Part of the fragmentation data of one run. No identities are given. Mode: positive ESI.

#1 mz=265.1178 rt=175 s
175.0872 27
219.1128 38
220.1077 35
229.0973 481
229.1303 26
233.1283 28
247.1076 665
247.1439 135
248.0918 73
265.1182 999

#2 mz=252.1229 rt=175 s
104.1068 22
122.0962 28
188.1069 26
206.1176 23
216.1020 124
216.1216 66
234.0790 61
234.1125 999
234.1507 25
252.1226 170

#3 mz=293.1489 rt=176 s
123.0794 16
124.0753 22
202.1228 16
206.1177 227
231.1486 35
247.1444 97
249.1604 19
275.1021 25
275.1391 148
293.1497 999

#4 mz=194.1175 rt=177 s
107.0489 27
135.0440 361
148.0754 17
148.1120 18
150.0914 97
166.1229 38
176.0702 16
176.0842 20
176.1067 107
194.1174 999

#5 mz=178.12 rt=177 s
88.0213 5
91.0542 97
96.0444 5
118.0860 5
119.0491 324
160.0754 10
160.1122 11
178.1225 999

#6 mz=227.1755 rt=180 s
83.0856 38
100.1121 999
121.0648 20
135.0803 28
163.0754 26
167.0700 20
181.0860 35
209.0820 20
209.1649 361
227.1755 559

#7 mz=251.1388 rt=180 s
135.0918 23
136.0756 14
172.0993 28
187.1237 28
200.0942 56
215.1181 805
233.0912 35
233.1287 359
234.1111 15
251.1389 999

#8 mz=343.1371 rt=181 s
124.0755 55
163.0754 78
233.0797 62
261.1100 61
279.0850 72
289.1047 64
307.1164 77
308.1120 63
325.1323 58
343.1332 999

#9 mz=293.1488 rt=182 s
173.0959 20
187.1115 18
193.0697 27
247.1433 47
249.1595 23
258.1116 22
275.1017 33
275.1380 214
276.1216 32
293.1494 999

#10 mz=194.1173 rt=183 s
107.0490 39
135.0440 395
148.0754 19
149.0237 13
150.0914 27
170.9728 11
176.0714 50
176.1070 391
176.1435 19
194.1175 999

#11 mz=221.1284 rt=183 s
105.0708 15
119.0863 15
159.0922 13
160.0993 42
161.0959 19
175.0754 11
175.1234 97
188.0943 60
203.1178 999
221.1286 768

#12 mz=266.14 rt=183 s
194.1177 76
202.1222 37
204.1016 41
220.0979 45
220.1333 67
222.1120 33
230.1171 97
248.0914 155
248.1276 400
266.1384 999

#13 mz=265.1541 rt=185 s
138.1025 44
173.0950 14
203.1186 15
206.1176 19
219.1497 126
229.1360 19
232.1212 18
247.1111 66
247.1438 617
265.1539 999

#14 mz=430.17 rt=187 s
285.1120 316
331.1178 673
349.0909 343
349.1288 562
359.1125 507
367.1417 308
377.1231 999
395.0955 373
395.1383 858
413.1511 332

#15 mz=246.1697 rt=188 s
81.0700 77
85.0285 202
93.0700 59
99.0804 115
107.0854 60
123.0804 67
128.1069 80
199.1328 221
228.1019 63
246.1701 999

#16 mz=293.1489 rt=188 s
124.0757 24
131.0854 22
220.1200 50
247.1450 52
257.1295 22
261.1234 21
275.1021 42
275.1389 261
276.1220 26
293.1493 999

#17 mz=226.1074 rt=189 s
81.0699 62
109.0647 42
137.0597 759
166.0859 66
180.1012 78
182.0796 39
208.0968 934
208.1324 53
209.0809 133
226.1077 999

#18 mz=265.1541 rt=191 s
100.0756 41
124.0758 28
142.0865 24
160.0790 87
203.1546 20
219.1502 128
229.1348 73
247.1110 32
247.1442 609
265.1544 999

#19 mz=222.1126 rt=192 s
119.0491 51
161.0836 56
163.0392 37
163.0752 40
176.1069 253
178.1225 46
194.1171 33
204.1020 999
204.1387 75
222.1126 736

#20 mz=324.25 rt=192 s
138.1277 457
260.0933 15
260.1290 18
278.1003 19
288.1235 15
306.0964 25
306.1345 46
306.1712 22
307.1273 33
324.2529 999

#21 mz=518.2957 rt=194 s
88.0394 999
95.0491 146
139.0752 224
157.0861 526
172.0970 124
190.1074 138
377.2322 355
482.2743 432
500.2851 325
518.2969 550

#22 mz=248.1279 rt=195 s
100.0757 23
167.0701 21
188.1066 38
190.1222 14
202.1223 80
213.0753 17
230.1174 328
230.1547 19
246.1131 22
248.1279 999

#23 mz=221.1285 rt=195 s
133.1012 15
146.0836 15
147.0914 14
161.0962 18
174.0787 135
175.0870 97
175.1090 18
177.1387 14
203.1177 524
221.1286 999

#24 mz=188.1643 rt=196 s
81.0700 11
85.0648 9
88.0757 494
123.1167 63
132.1019 55
142.1226 738
170.0600 11
170.1542 9
188.1643 999

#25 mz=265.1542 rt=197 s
150.0913 22
173.0959 24
179.1181 22
201.1406 39
214.1105 26
229.1337 499
247.1069 41
247.1442 321
248.1287 24
265.1544 999

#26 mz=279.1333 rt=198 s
145.1013 11
147.0916 999
233.1282 17
234.1117 10
261.1229 43
261.1579 17
262.1075 12
279.1336 176

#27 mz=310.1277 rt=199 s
206.0815 320
224.0917 268
225.0998 300
246.1121 239
248.1283 149
264.1235 161
274.1073 358
292.1178 717
292.1544 205
310.1285 999

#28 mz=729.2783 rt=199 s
169.0475 23
199.0576 143
231.0838 287
285.2270 25
301.1167 23
329.1540 29
345.1161 267
407.1528 503
583.2189 44
729.2797 999

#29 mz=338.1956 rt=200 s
264.1589 33
274.1075 108
280.1548 51
292.1182 57
302.1023 51
320.1133 231
320.1508 64
320.1897 33
321.1419 34
338.1956 999

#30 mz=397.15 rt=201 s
287.1272 219
315.0851 214
315.1223 265
333.0972 234
333.1349 326
343.1191 227
361.1305 385
379.1042 223
379.1450 425
397.1501 999

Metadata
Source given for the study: environmental samples
Instrument: Q Exactive
Study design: Non-targeted LC-MS/MS of dissolved organic matter extracted from coral reef seawater collected during a cruise across several reef sites. The design compares reef water samples from different sites, with system blanks as controls.
Sample: material: coral reef seawater dissolved organic matter; setting: coral reef; extract: PPL solid phase extraction
Dataset: Coral Reef DOM - HRAMP
MassIVE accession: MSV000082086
